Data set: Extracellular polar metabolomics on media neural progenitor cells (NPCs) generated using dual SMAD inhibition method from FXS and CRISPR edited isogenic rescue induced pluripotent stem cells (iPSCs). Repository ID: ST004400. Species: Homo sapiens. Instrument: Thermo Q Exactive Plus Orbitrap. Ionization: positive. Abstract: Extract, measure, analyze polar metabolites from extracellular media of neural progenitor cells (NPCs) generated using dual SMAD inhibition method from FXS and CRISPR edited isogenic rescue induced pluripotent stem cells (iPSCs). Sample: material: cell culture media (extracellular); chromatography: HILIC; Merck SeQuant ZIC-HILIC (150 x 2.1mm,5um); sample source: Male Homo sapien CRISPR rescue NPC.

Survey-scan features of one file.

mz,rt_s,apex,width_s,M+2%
195.076,6,5.2e4,16,-
73.077,9,5.5e5,12,-
125.084,10,3.9e4,12,-
123.067,12,4.1e4,13,-
115.070,12,4.0e4,9,-
83.050,13,4.1e4,23,-
169.068,13,3.8e4,19,-
100.051,15,4.7e4,10,-
438.379,15,3.6e4,12,-
280.096,15,3.2e4,10,-
223.165,16,4.8e4,20,-
234.037,16,4.5e4,7,-
227.139,16,4.3e4,6,-
178.116,16,4.0e4,12,-
192.065,16,3.8e4,10,-
136.056,17,7.1e4,25,-
178.132,17,6.9e4,16,-
140.034,17,5.6e4,12,-
175.108,17,5.3e4,35,-
191.092,17,4.5e4,17,-
228.123,17,3.3e4,9,-
172.133,19,4.0e4,13,-
270.315,19,3.5e4,10,-
164.070,20,5.4e4,20,-
300.201,20,5.0e4,26,-
119.118,22,4.6e4,20,-
174.112,22,4.5e4,12,-
73.085,22,3.7e4,14,-
339.311,23,5.8e4,10,-
224.139,23,3.9e4,17,-
136.067,25,7.2e4,22,-
206.129,25,6.1e4,98,-
143.034,25,5.0e4,14,-
189.066,25,4.7e4,35,-
142.159,26,6.0e4,30,-
237.123,26,5.9e4,35,-
117.066,26,5.7e4,84,-
129.139,26,5.5e4,39,-
236.139,26,5.3e4,12,-
239.211,26,5.2e4,29,-
97.029,26,4.1e4,19,-
118.083,28,7.8e4,12,-
235.080,28,4.7e4,23,-
156.065,28,4.5e4,27,-
87.044,28,4.1e4,19,-
409.183,29,5.3e4,7,-
248.113,29,4.8e4,13,-
245.149,29,3.5e4,13,-
136.067,30,8.8e4,19,-
122.086,30,5.3e4,25,-
203.081,30,5.1e4,30,-
123.060,30,4.8e4,9,-
172.133,30,4.2e4,12,-
215.157,32,4.3e4,23,-
280.121,33,5.2e4,20,-
178.133,35,8.8e4,13,-
268.089,35,4.9e4,17,-
128.090,35,4.6e4,20,-
125.084,35,3.6e4,14,-
172.169,36,4.8e4,20,-
191.048,36,4.3e4,10,-
174.102,36,4.2e4,19,-
388.341,36,3.9e4,7,-
156.991,36,3.8e4,10,-
140.070,38,1.3e5,19,-
73.085,38,4.4e4,16,-
365.157,39,6.5e4,91,-
321.131,39,5.3e4,38,-
222.149,39,4.1e4,16,-
186.222,39,4.0e4,23,-
198.149,41,5.4e4,20,-
206.081,41,3.9e4,33,-
130.164,42,7.5e4,27,-
365.105,42,4.6e4,12,-
233.078,42,4.3e4,19,-
224.103,42,3.9e4,16,-
173.071,42,3.4e4,7,-
203.121,43,5.6e4,19,-
128.107,43,3.9e4,19,-
118.082,45,1.1e5,30,-
333.334,45,7.9e4,52,-
83.050,45,5.4e4,23,-
97.040,45,5.2e4,35,-
170.092,45,5.1e4,30,-
177.138,45,3.9e4,13,-
140.070,46,1.2e5,12,-
178.129,46,5.5e4,6,-
174.076,46,5.4e4,71,-
663.453,46,4.8e4,17,-
120.056,46,3.6e4,19,-
168.138,48,4.9e4,9,-
187.144,48,4.6e4,14,-
142.123,48,3.4e4,12,-
100.051,49,5.9e4,51,-
251.248,49,5.6e4,30,-
277.104,49,5.5e4,68,-
438.378,49,4.8e4,16,-
124.041,49,4.0e4,17,-
176.070,49,3.6e4,14,-
130.164,51,1.0e5,26,-
161.128,51,6.6e4,66,-
150.066,51,4.9e4,9,-
213.113,51,4.6e4,23,-
172.133,51,4.0e4,13,-
178.116,52,6.5e4,20,-
257.959,54,5.8e4,77,-
119.118,54,5.6e4,22,-
150.055,54,5.5e4,10,-
203.183,54,4.8e4,7,-
147.076,55,5.1e4,22,-
97.029,55,4.3e4,16,-
87.044,56,4.7e4,19,-
157.061,56,4.5e4,17,-
157.170,58,1.2e5,36,-
164.057,58,6.3e4,103,-
193.155,58,5.4e4,59,-
214.984,58,4.5e4,26,-
203.081,58,4.5e4,53,-
234.185,59,6.4e4,26,-
175.108,59,6.2e4,59,-
268.089,59,4.9e4,7,-
409.271,59,4.8e4,32,-
388.341,59,4.1e4,10,-
432.280,59,4.0e4,13,-
200.058,59,3.9e4,14,-
233.043,62,6.1e4,10,-
122.086,62,5.2e4,22,-
123.067,62,5.1e4,33,-
300.201,62,4.8e4,32,-
461.181,62,4.7e4,9,-
282.119,62,4.6e4,23,-
191.093,62,4.3e4,13,-
140.034,62,4.2e4,12,-
205.064,62,4.2e4,12,-
215.157,62,3.9e4,20,-
136.067,64,7.5e4,14,-
233.092,64,5.0e4,27,-
174.102,64,4.8e4,26,-
132.056,64,4.0e4,13,-
228.123,64,3.5e4,12,-
140.070,65,1.1e5,16,-
208.022,65,8.3e4,6,-
196.108,65,6.8e4,74,-
280.121,65,4.3e4,10,-
476.306,65,4.1e4,10,-
213.113,65,3.9e4,16,-
233.078,65,3.9e4,17,-
232.154,67,6.1e4,16,-
115.070,67,5.4e4,33,-
184.181,67,4.7e4,48,-
97.029,68,6.5e4,12,-
137.107,68,6.1e4,69,-
235.080,68,3.9e4,13,-
192.175,69,1.3e5,46,-
118.082,69,1.1e5,55,-
220.108,69,8.3e4,48,-
146.165,69,5.1e4,6,-
172.133,69,4.6e4,17,-
150.066,69,4.0e4,14,-
213.232,71,6.2e4,27,-
248.113,72,5.6e4,59,-
82.066,72,5.3e4,17,-
122.096,74,5.5e4,66,-
165.077,74,5.5e4,66,-
227.139,74,5.2e4,56,-
97.040,74,5.1e4,38,-
237.123,74,5.0e4,23,-
222.149,75,5.7e4,62,-
196.133,75,4.8e4,16,-
337.296,77,7.0e4,36,-
71.061,77,5.9e4,40,-
225.087,77,5.8e4,36,-
284.196,77,4.4e4,12,-
129.139,78,6.5e4,32,-
179.119,78,5.8e4,20,-
360.362,78,5.5e4,29,-
235.107,78,4.7e4,12,-
170.100,78,4.5e4,16,-
136.067,80,6.2e4,16,-
187.144,80,6.1e4,26,-
142.159,80,5.6e4,56,-
150.055,80,5.4e4,25,-
118.083,81,9.6e4,29,-
179.093,81,6.4e4,94,-
122.077,81,5.2e4,29,-
164.070,81,4.8e4,58,-
221.186,81,4.5e4,16,-
126.103,82,3.7e5,23,-
113.090,82,5.8e4,29,-
203.139,82,5.5e4,32,-
146.165,82,5.4e4,30,-
160.076,82,5.1e4,19,-
192.088,82,4.9e4,25,-
125.084,82,3.9e4,16,-
130.097,82,3.9e4,29,-
206.154,84,4.0e5,48,-
151.097,84,1.2e5,97,-
136.067,84,7.2e4,14,-
177.113,84,7.1e4,88,-
180.077,84,5.6e4,14,-
141.051,84,4.9e4,62,-
174.112,84,4.5e4,45,-
82.066,84,4.2e4,7,-
127.087,85,5.6e5,104,-
141.138,85,6.4e4,79,-
100.051,85,6.1e4,30,-
122.060,85,5.4e4,43,-
214.984,85,4.8e4,25,-
140.070,87,9.2e4,10,-
228.134,87,6.6e4,35,-
339.373,87,6.3e4,48,-
75.056,87,6.0e4,52,-
236.103,87,4.5e4,20,-
168.138,87,4.3e4,10,-
409.183,88,5.9e4,33,-
259.190,88,5.3e4,39,-
207.157,88,4.8e4,45,-
150.077,90,2.2e5,6,-
200.058,90,5.5e4,19,-
157.061,90,5.3e4,10,-
160.901,91,8.3e4,56,-
193.083,91,6.0e4,40,-
192.009,91,5.4e4,13,-
284.196,91,3.9e4,12,-
126.103,93,4.2e5,25,-
152.057,93,1.3e5,95,-
178.133,93,1.2e5,52,-
178.114,93,1.0e5,25,-
91.095,93,6.2e4,71,-
87.044,93,5.4e4,32,-
140.034,93,5.3e4,30,-
128.107,93,4.6e4,30,-
147.092,93,4.4e4,7,-
203.183,93,4.0e4,12,-
130.123,94,3.5e5,79,-
112.040,94,1.8e5,91,-
199.217,94,1.4e5,25,-
127.050,94,6.7e4,64,-
238.118,94,6.4e4,14,-
234.185,94,5.2e4,17,-
144.927,94,4.6e4,19,-
252.144,94,4.2e4,20,-
128.082,95,8.8e4,104,-
406.167,95,5.9e4,13,-
193.108,95,5.7e4,61,-
178.108,95,5.2e4,16,-
176.082,95,5.2e4,27,-
241.118,95,5.1e4,101,-
97.029,95,3.9e4,9,-
178.131,97,1.0e5,66,-
208.022,97,9.5e4,43,-
178.129,97,7.8e4,46,-
122.086,97,6.9e4,33,-
72.045,97,6.2e4,104,-
169.133,97,6.1e4,36,-
239.248,97,5.1e4,9,-
143.040,97,5.0e4,12,-
111.067,97,4.1e4,9,-
118.091,98,1.1e5,16,-
124.052,98,5.6e4,35,-
119.118,98,5.0e4,39,-
203.139,98,5.0e4,12,-
227.139,98,4.7e4,20,-
200.139,98,4.1e4,12,-
137.071,100,2.0e5,108,-
178.116,100,8.3e4,14,-
209.128,100,7.7e4,25,-
333.334,100,6.4e4,12,-
215.139,100,5.5e4,12,-
181.108,100,5.5e4,38,-
168.149,100,4.0e4,7,-
140.071,101,1.1e5,23,-
118.082,101,1.1e5,19,-
232.154,101,5.9e4,17,-
169.061,101,5.3e4,10,-
428.275,103,5.6e4,16,-
208.133,103,5.3e4,22,-
83.050,103,5.2e4,7,-
137.065,104,5.6e5,19,-
210.196,104,6.9e4,55,-
195.076,104,6.6e4,84,-
207.113,104,6.0e4,25,-
182.165,104,5.4e4,46,-
184.144,104,5.1e4,12,-
150.077,106,2.0e5,23,-
211.180,106,1.6e5,26,-
225.131,106,1.0e5,65,-
182.190,106,7.7e4,33,-
240.113,106,7.0e4,14,-
136.067,106,6.8e4,7,-
203.103,106,4.9e4,22,-
178.116,107,9.2e4,7,-
478.974,107,8.9e4,6,-
328.199,107,7.1e4,7,-
136.056,107,6.8e4,25,-
235.080,107,3.9e4,7,-
339.311,108,1.3e5,46,-
384.581,108,1.2e5,9,-
359.482,108,1.2e5,7,-
434.780,110,1.6e5,7,-
204.138,110,1.3e5,30,-
371.101,110,1.1e5,6,-
702.211,110,9.5e4,9,-
663.453,110,8.6e4,6,-
628.194,110,8.2e4,6,-
406.167,110,6.6e4,6,-
290.189,111,1.9e5,9,-
389.253,111,1.3e5,9,-
441.788,111,9.3e4,7,-
350.206,111,9.0e4,6,-
223.064,111,7.3e4,6,-
300.199,113,2.4e5,9,-
351.243,113,1.3e5,7,-
399.250,114,4.1e5,9,-
293.191,114,3.3e5,9,-
485.289,114,2.1e5,9,-
507.365,114,2.0e5,7,-
502.316,114,1.9e5,12,-
414.215,114,1.8e5,6,-
256.850,114,1.5e5,6,-
348.201,116,5.0e5,9,-
570.386,116,4.7e5,10,-
421.317,116,3.8e5,7,-
293.222,116,2.6e5,10,-
742.481,116,2.1e5,9,-
553.408,116,1.8e5,10,-
112.327,116,1.7e5,10,-
392.228,116,1.4e5,7,-
729.653,116,1.4e5,7,-
809.425,116,1.2e5,14,-
678.781,116,1.0e5,10,-
304.175,117,5.4e5,9,-
306.217,117,2.5e5,9,-
736.479,117,2.2e5,6,-
725.385,117,2.2e5,10,-
724.472,117,1.9e5,13,-
699.455,117,1.8e5,10,-
743.485,117,1.7e5,17,-
766.953,117,1.7e5,10,-
765.498,117,1.7e5,14,-
732.388,117,1.7e5,16,-
720.467,117,1.6e5,14,-
287.149,117,1.6e5,6,-
708.457,117,1.5e5,9,-
749.397,117,1.5e5,13,-
753.490,117,1.4e5,12,-
765.591,117,1.4e5,10,-
727.475,117,1.3e5,13,-
291.207,117,1.2e5,7,-
119.086,117,1.2e5,48,-
750.988,117,1.2e5,14,-
720.386,117,1.2e5,14,-
733.812,117,1.1e5,9,-
282.074,117,1.1e5,6,-
267.123,118,3.7e5,10,-
737.481,118,2.8e5,12,-
758.493,118,2.1e5,9,-
309.217,118,2.1e5,10,-
709.463,118,2.1e5,14,63
725.309,118,2.0e5,13,-
692.450,118,1.8e5,14,-
715.383,118,1.8e5,9,-
704.457,118,1.6e5,10,-
718.466,118,1.5e5,17,-
757.403,118,1.4e5,12,-
733.386,118,1.4e5,9,-
748.486,118,1.4e5,17,-
703.376,118,1.3e5,17,-
765.861,118,1.2e5,6,-
268.202,118,1.0e5,7,-
741.391,118,9.6e4,10,-
742.561,118,8.9e4,12,-
381.286,120,5.8e5,10,-
243.183,120,3.1e5,13,-
121.065,120,2.8e5,13,-
118.065,120,2.0e5,20,-
731.478,120,1.9e5,13,-
721.470,120,1.8e5,17,-
764.495,120,1.5e5,13,-
712.464,120,1.5e5,23,-
722.456,120,1.5e5,12,-
721.557,120,1.2e5,16,-
676.442,120,1.1e5,10,-
369.169,120,1.0e5,6,-
714.381,120,1.0e5,20,-
694.952,120,7.9e4,10,-
768.407,121,1.9e5,14,-
768.314,121,1.6e5,7,-
799.516,121,1.4e5,9,-
714.466,121,1.4e5,14,-
703.458,121,1.2e5,13,-
634.404,121,1.2e5,7,-
715.634,121,9.8e4,10,-
183.078,123,2.1e5,10,-
733.476,123,1.7e5,13,-
729.473,123,1.6e5,13,-
726.475,123,1.5e5,14,-
744.984,123,1.3e5,14,-
727.972,123,1.3e5,10,-
710.385,123,1.3e5,10,-
